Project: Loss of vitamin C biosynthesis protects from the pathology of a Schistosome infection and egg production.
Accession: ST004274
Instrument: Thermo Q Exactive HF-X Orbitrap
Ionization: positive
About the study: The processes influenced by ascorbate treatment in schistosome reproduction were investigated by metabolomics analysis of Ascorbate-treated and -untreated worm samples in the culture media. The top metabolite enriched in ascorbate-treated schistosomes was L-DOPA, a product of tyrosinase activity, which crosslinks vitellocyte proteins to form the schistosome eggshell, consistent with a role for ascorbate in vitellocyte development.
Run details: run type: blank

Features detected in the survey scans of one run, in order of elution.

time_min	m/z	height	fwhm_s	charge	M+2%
6.47	356.220	3.8e5	5	-	-
6.47	126.055	2.6e5	24	-	-
6.47	277.149	2.5e5	8	-	-
6.47	472.162	2.4e5	6	-	-
6.47	539.116	2.3e5	8	-	-
6.47	152.037	2.2e5	16	-	-
6.47	1013.330	2.1e5	9	-	-
6.47	261.009	2.0e5	9	-	-
6.47	236.084	1.8e5	16	-	-
6.47	208.169	1.7e5	13	-	-
6.49	521.167	1.2e6	22	1	-
6.49	90.091	9.8e5	9	-	-
6.49	241.112	6.9e5	5	-	-
6.49	162.129	5.2e5	5	-	-
6.49	238.135	4.2e5	8	-	-
6.49	240.083	3.8e5	9	-	-
6.49	119.119	3.5e5	5	-	-
6.49	200.164	3.0e5	7	-	-
6.51	302.113	1.6e6	10	-	-
6.51	113.129	8.2e5	9	-	-
6.51	472.174	4.1e5	23	-	-
6.51	521.154	3.7e5	16	-	-
6.51	116.107	3.7e5	3	-	-
6.51	84.081	3.3e5	47	-	-
6.51	331.160	2.6e5	9	-	-
6.51	229.118	2.4e5	14	-	-
6.51	118.064	2.1e5	13	-	-
6.51	113.098	1.9e5	9	-	-
6.51	262.085	1.8e5	7	-	-
6.51	113.100	1.5e5	11	-	-
6.52	113.104	1.0e6	7	-	-
6.52	158.154	8.3e5	7	-	-
6.52	352.209	5.0e5	9	-	-
6.52	113.110	4.6e5	9	-	-
6.52	797.221	3.9e5	7	-	-
6.52	114.104	3.7e5	6	-	-
6.52	102.091	3.2e5	15	-	-
6.52	318.079	3.2e5	10	-	-
6.52	207.137	3.1e5	11	-	-
6.52	302.102	3.0e5	9	-	-
6.54	200.996	2.3e5	15	-	-
6.56	234.076	1.1e6	9	-	-
6.56	111.091	6.8e5	6	-	-
6.56	560.291	2.0e5	7	-	-
6.56	130.122	1.1e5	7	-	-
6.56	341.028	9.0e4	5	-	-
6.58	204.995	1.1e6	14	-	-
6.58	97.076	8.7e5	9	-	-
6.58	140.002	7.0e5	22	-	-
6.58	206.077	6.5e5	15	1	-
6.58	206.991	5.2e5	15	-	-
6.58	183.061	3.8e5	14	-	-
6.58	222.004	2.7e5	16	-	-
6.58	252.170	2.0e5	5	-	-
6.58	263.060	1.4e5	8	-	-
6.58	124.024	1.4e5	18	-	-
6.58	155.081	1.0e5	11	-	-
6.58	198.010	9.6e4	14	-	-
6.58	590.424	8.4e4	13	-	-
6.58	164.116	8.0e4	8	-	-
6.58	161.165	7.8e4	6	-	-
6.58	172.116	7.1e4	17	-	-
6.58	195.121	6.7e4	11	-	-
6.60	222.054	7.2e5	16	1	-
6.60	199.001	5.8e5	17	-	-
6.60	79.990	5.3e5	25	-	-
6.60	203.052	2.3e5	11	-	-
6.60	176.139	2.2e5	13	-	-
6.60	162.150	1.6e5	8	-	-
6.60	159.076	6.4e4	11	-	-
6.60	81.988	5.9e4	8	-	-
6.62	105.042	3.8e5	26	-	-
6.62	154.005	2.9e5	17	-	-
6.62	241.049	1.2e5	11	-	-
6.62	136.940	9.9e4	9	-	-
6.62	206.027	9.2e4	14	-	-
6.62	320.064	7.9e4	7	-	-
6.62	186.995	7.5e4	8	-	-
6.62	185.059	5.3e4	6	-	-
6.64	251.123	6.2e5	8	1	-
6.64	167.048	4.7e5	21	-	-
6.64	75.100	4.6e5	8	-	-
6.64	118.065	4.1e5	7	-	-
6.64	208.990	3.0e5	14	-	-
6.64	200.023	1.6e5	8	-	-
6.64	74.085	1.5e5	5	-	-
6.64	153.090	1.1e5	7	-	-
6.64	78.956	1.1e5	9	-	-
6.64	181.033	8.1e4	8	-	-
6.66	104.992	1.2e6	15	-	-
6.66	146.117	1.1e6	9	1	-
6.66	140.002	6.8e5	11	-	-
6.66	160.133	4.2e5	11	-	-
6.66	199.039	2.8e5	17	-	-
6.66	195.031	1.6e5	15	-	-
6.66	280.048	1.3e5	14	-	-
6.66	223.107	9.4e4	14	-	-
6.66	74.108	9.0e4	6	-	-
6.66	107.060	7.9e4	21	-	-
6.66	128.953	7.4e4	11	-	-
6.68	182.086	4.0e5	13	-	-
6.68	242.018	2.0e5	8	-	-
6.68	190.107	1.8e5	7	-	-
6.68	182.075	1.7e5	3	-	-
6.68	137.059	1.5e5	13	-	-
6.68	265.139	1.3e5	8	-	-
6.68	305.097	1.1e5	8	-	-
6.68	164.070	8.8e4	11	-	-
6.68	180.950	5.6e4	9	-	-
6.70	147.044	1.4e6	8	1	-
6.70	132.101	9.6e5	34	1	-
6.70	95.049	9.4e5	10	1	-
6.70	118.065	6.6e5	8	-	-
6.70	182.076	4.3e5	6	-	-
6.70	226.044	3.9e5	9	-	-
6.70	121.065	3.2e5	9	-	-
6.70	182.126	2.7e5	11	-	-
6.70	182.035	2.2e5	11	-	-
6.70	120.966	1.7e5	22	-	-
6.70	107.049	1.0e5	14	-	-
6.70	257.992	9.3e4	6	-	-
6.70	182.097	9.2e4	8	-	-
6.70	299.977	8.7e4	8	-	-
6.70	182.068	8.6e4	8	-	-
6.70	182.091	8.1e4	7	-	-
6.70	302.079	7.9e4	6	-	-
6.70	81.070	6.3e4	7	-	-
6.70	182.101	5.6e4	7	-	-
6.72	139.050	1.2e6	6	-	-
6.72	144.101	3.9e5	13	-	-
6.72	182.128	2.3e5	10	-	-
6.72	228.097	1.2e5	6	-	-
6.72	129.102	1.2e5	8	-	-
6.72	203.015	1.0e5	8	-	-
6.72	421.172	7.8e4	9	-	-
6.72	699.253	6.8e4	10	-	-
6.73	182.085	3.9e5	8	-	-
6.73	274.186	2.4e5	13	-	-
6.73	555.275	9.0e4	9	-	-
6.75	244.129	1.4e6	7	1	-
6.75	122.056	9.6e5	6	-	-
6.75	122.069	1.5e5	9	-	-
6.75	248.058	1.3e5	18	-	-
6.75	103.054	1.2e5	18	-	-
6.75	261.144	1.2e5	8	-	-
6.75	217.081	1.2e5	6	-	-
6.75	150.112	9.1e4	18	-	-
6.75	182.065	6.6e4	10	-	-
6.77	122.072	4.4e5	13	-	-
6.77	226.074	3.2e5	9	-	-
6.77	122.437	1.6e5	17	-	-
6.77	284.126	1.5e5	6	-	-
6.77	102.034	1.1e5	18	-	-
6.77	194.084	7.8e4	31	-	-
6.77	124.039	7.3e4	13	-	-
6.79	204.071	1.9e5	6	-	-
6.79	121.727	1.3e5	14	-	-
6.79	220.048	1.1e5	8	-	-
6.79	94.065	6.3e4	17	-	-
6.81	98.919	2.0e5	14	-	-
6.81	347.147	1.4e5	7	-	-
6.81	203.102	1.3e5	13	-	-
6.81	120.975	1.2e5	7	-	-
6.81	418.155	1.0e5	5	-	-
6.83	284.133	9.9e5	31	1	-
6.83	251.140	7.5e5	8	-	-
6.83	96.922	5.5e5	40	-	-
6.83	289.095	4.6e5	7	-	-
6.83	360.178	3.7e5	8	-	-
6.83	248.123	3.5e5	10	-	-
6.83	144.063	3.0e5	9	-	-
6.83	147.076	2.7e5	8	-	-
6.83	270.147	2.6e5	19	-	-
6.83	126.102	2.5e5	23	-	-
6.83	266.123	1.8e5	18	-	-
6.83	250.144	1.7e5	10	-	-
6.83	194.128	1.4e5	15	-	-
6.83	198.123	1.3e5	8	-	-
6.83	288.099	1.1e5	8	-	-
6.83	182.092	1.0e5	13	-	-
6.83	125.107	9.2e4	9	-	-
6.83	77.873	6.1e4	18	-	-
6.85	170.092	1.2e6	10	-	-
6.85	273.122	4.7e5	9	-	-
6.85	112.895	4.5e5	33	-	-
6.85	295.103	2.0e5	7	-	-
6.85	172.152	1.6e5	11	-	-
6.85	272.126	1.5e5	10	-	-
6.85	148.077	1.2e5	11	-	-
6.85	153.102	8.6e4	24	-	-
6.85	773.272	5.7e4	18	-	-
6.87	333.168	5.7e5	18	-	-
6.87	118.084	9.9e4	9	-	-
6.87	116.094	8.2e4	32	-	-
6.87	300.472	8.1e4	8	-	-
6.87	212.152	6.8e4	10	-	-
6.89	122.084	1.0e6	7	-	-
6.89	218.113	4.6e5	9	-	-
6.89	122.091	4.4e5	11	-	-
6.89	122.092	3.9e5	17	-	-
6.89	87.044	1.3e5	14	-	-
6.89	201.086	9.9e4	5	-	-
6.89	757.371	8.9e4	11	-	-
6.89	155.154	8.3e4	10	-	-
6.89	120.976	8.1e4	13	-	-
6.89	214.099	8.0e4	11	-	-
6.89	228.231	7.3e4	27	-	-
6.89	82.065	6.5e4	17	-	-
6.91	221.041	1.7e5	13	-	-
6.91	240.094	1.6e5	11	-	-
6.91	159.112	1.4e5	31	-	-
6.91	115.086	6.2e4	10	-	-
6.92	207.097	6.7e5	7	-	-
6.92	256.069	1.7e5	5	-	-
6.92	127.050	1.7e5	16	-	-
6.92	130.159	1.4e5	17	-	-
6.92	430.088	9.8e4	29	-	-
6.92	112.075	8.9e4	17	-	-
6.92	292.035	8.0e4	17	-	-
6.92	244.092	7.4e4	6	-	-
6.92	160.096	5.4e4	15	-	-
6.94	104.126	1.0e6	7	-	-
6.94	213.123	6.2e5	14	-	-
6.94	105.104	2.6e5	13	-	-
6.94	144.065	1.3e5	13	-	-
6.94	312.145	1.2e5	14	-	-
6.94	281.133	8.4e4	7	-	-
6.94	334.171	6.3e4	15	-	-
6.96	205.068	1.1e6	15	1	-
6.96	175.107	9.7e5	9	1	-
6.96	177.086	4.2e5	7	-	-
6.96	252.095	8.3e4	5	-	-
6.96	207.017	6.6e4	13	-	-
6.98	122.077	2.8e5	8	-	-
6.98	281.112	2.7e5	6	-	-
6.98	159.076	2.7e5	10	-	-
6.98	197.089	2.6e5	8	-	-
6.98	348.085	1.9e5	8	-	-
6.98	213.063	1.8e5	7	-	-
6.98	114.892	1.3e5	24	-	-
6.98	393.115	1.1e5	5	-	-
6.98	332.111	1.1e5	8	-	-
6.98	699.253	7.6e4	9	-	-
6.98	772.272	6.9e4	14	-	-
7.00	227.113	4.7e5	30	-	-
7.00	257.123	3.2e5	25	-	-
7.00	263.159	1.2e5	8	-	-
7.00	263.060	1.0e5	16	-	-
7.00	224.113	6.2e4	13	-	-
7.02	231.097	6.2e5	11	-	-
7.02	310.129	4.1e5	16	-	-
7.02	148.113	1.7e5	21	-	-
7.02	136.061	1.6e5	31	-	-
7.02	190.107	8.3e4	19	-	-
7.02	95.085	7.4e4	10	-	-
7.02	104.989	7.0e4	7	-	-
7.04	272.063	2.3e5	7	-	-
7.04	213.159	1.6e5	13	-	-
7.04	279.092	1.1e5	15	-	-
7.04	276.144	9.7e4	6	-	-
7.04	309.132	9.6e4	8	-	-
7.04	77.884	5.8e4	27	-	-
7.04	264.107	5.5e4	10	-	-
7.04	202.180	5.0e4	9	-	-
7.04	104.387	4.9e4	9	-	-
7.06	185.055	9.8e5	10	-	-
7.06	256.089	5.7e5	18	-	-
7.06	199.071	1.5e5	7	-	-
7.06	210.016	1.4e5	7	-	-
7.06	322.077	1.0e5	10	-	-
7.06	253.129	7.6e4	10	-	-
7.06	75.026	7.0e4	7	-	-
7.08	204.009	1.2e6	9	-	-
7.08	80.948	6.6e5	45	-	-
7.08	149.026	6.2e5	6	-	-
7.08	495.073	3.4e5	19	1	-
7.08	174.087	2.6e5	13	-	-
7.08	252.046	2.1e5	13	-	-
7.08	195.105	2.0e5	11	-	-
7.08	74.024	1.6e5	9	-	-
7.08	320.064	6.6e4	7	-	-
7.08	203.106	5.5e4	9	-	-
7.10	104.087	9.1e5	9	-	-
7.10	149.027	5.0e5	7	-	-
7.10	104.101	2.7e5	16	-	-
7.10	223.128	2.1e5	36	-	-
7.10	220.029	1.5e5	7	-	-
7.10	243.133	1.4e5	8	-	-
7.10	413.082	1.3e5	8	-	-
7.10	205.056	1.2e5	9	-	-
7.10	376.082	8.1e4	7	-	-
7.10	241.129	6.3e4	8	-	-
7.12	307.025	7.2e5	10	1	-
7.12	322.999	6.8e5	11	-	-
7.12	247.139	3.3e5	11	-	-
7.12	110.071	2.6e5	14	-	-
7.12	306.029	1.4e5	28	-	-
7.12	129.102	1.4e5	32	-	-
7.12	263.073	1.1e5	9	-	-
7.12	616.173	9.9e4	22	-	-
7.12	214.835	8.5e4	7	-	-
7.12	72.044	8.5e4	9	-	-
7.12	221.112	8.0e4	11	-	-
7.12	206.102	7.9e4	17	-	-
7.12	137.071	6.3e4	7	-	-
7.12	234.083	5.7e4	6	-	-
7.13	104.109	1.2e6	14	1	-
7.13	254.123	7.8e5	7	1	-
7.13	104.112	3.6e5	7	-	-
7.13	104.111	3.5e5	6	-	-
7.13	511.047	3.4e5	22	-	-
7.13	204.097	2.6e5	8	-	-
7.13	104.099	2.5e5	24	-	-
7.13	322.003	1.8e5	16	-	-
7.13	302.070	1.4e5	19	-	-
7.13	199.107	1.2e5	10	-	-
7.13	279.038	1.2e5	13	-	-
7.13	103.828	9.5e4	18	-	-
7.13	81.070	8.8e4	7	-	-
7.13	185.128	8.1e4	7	-	-
7.15	510.051	2.1e5	18	-	-
7.15	104.116	1.9e5	16	-	-
7.15	174.087	1.6e5	11	-	-
7.15	299.099	1.3e5	7	-	-
7.15	245.082	1.2e5	9	-	-
7.15	242.053	1.1e5	13	-	-
7.15	187.071	7.2e4	9	-	-
7.17	252.143	1.3e6	11	1	-
7.17	283.125	4.3e5	8	-	-
7.17	104.114	2.9e5	9	-	-
7.17	226.079	1.9e5	8	-	-
7.17	602.187	1.8e5	25	-	-
7.17	215.102	1.0e5	39	-	-
7.17	275.134	1.0e5	6	-	-
7.17	323.143	9.2e4	13	-	-
7.17	82.052	8.6e4	10	-	-
7.17	195.122	7.4e4	15	-	-
7.17	188.092	6.8e4	8	-	-
7.19	104.088	8.8e5	7	-	-
7.19	237.107	8.7e5	7	-	-
7.19	246.180	8.6e5	13	1	-
7.19	344.180	5.1e5	8	-	-
7.19	275.123	1.8e5	15	-	-
7.19	259.090	1.5e5	13	-	-
7.19	201.122	1.1e5	5	-	-
7.19	421.171	1.1e5	18	-	-
7.19	248.058	8.3e4	15	-	-
7.19	590.424	7.9e4	8	-	-
7.21	171.112	1.1e6	34	-	-
7.21	163.071	3.5e5	7	-	-
7.21	334.159	2.3e5	20	-	-
7.21	245.112	1.3e5	13	-	-
7.21	239.094	1.1e5	13	-	-
7.21	124.039	8.9e4	22	-	-
7.21	113.034	8.5e4	11	-	-
7.21	147.022	7.2e4	13	-	-
7.23	112.087	1.2e6	57	-	-
7.23	234.107	5.7e5	11	-	-
7.23	277.061	5.1e5	31	-	-
7.23	251.053	4.2e5	31	-	-
7.23	446.118	2.6e5	6	-	-
7.23	356.142	1.9e5	16	-	-
7.23	185.092	1.8e5	17	-	-
7.23	96.044	1.5e5	52	-	-
7.23	372.100	1.4e5	5	-	-
7.23	389.165	1.0e5	14	-	-
7.23	430.087	9.8e4	7	-	-
7.23	445.163	8.1e4	8	-	-
7.23	87.055	7.4e4	13	-	-
7.25	114.066	7.2e5	14	-	-
7.25	201.086	2.7e5	6	-	-
7.25	202.081	2.3e5	7	-	-
7.25	494.077	2.3e5	7	-	-
7.25	128.081	9.2e4	18	-	-
7.27	86.060	7.0e5	19	-	-
7.27	243.108	5.4e5	24	-	-
7.27	261.107	4.2e5	15	-	-
7.27	252.048	3.4e5	24	-	-
7.27	168.076	2.8e5	11	-	-
7.27	82.945	2.1e5	23	-	-
7.27	131.678	1.6e5	11	-	-
7.27	438.099	1.1e5	16	-	-
7.27	111.091	9.9e4	15	-	-
7.29	261.118	2.4e5	9	-	-
7.29	299.074	2.1e5	10	-	-
7.29	255.154	1.8e5	11	-	-
7.29	193.094	1.6e5	24	-	-
7.29	132.477	1.4e5	11	-	-
7.29	88.021	1.1e5	28	-	-
7.29	118.110	8.5e4	14	-	-
7.30	219.133	2.9e5	7	-	-
7.30	283.100	2.6e5	9	-	-
7.32	121.069	1.5e6	5	-	-
7.32	133.073	1.0e6	11	-	-
7.32	405.198	2.1e5	30	-	-
7.32	576.130	2.0e5	17	-	-
7.32	114.055	1.9e5	16	-	-
7.32	262.110	1.2e5	11	-	-
7.34	132.049	1.2e6	7	-	-
7.34	132.105	1.0e6	8	-	-
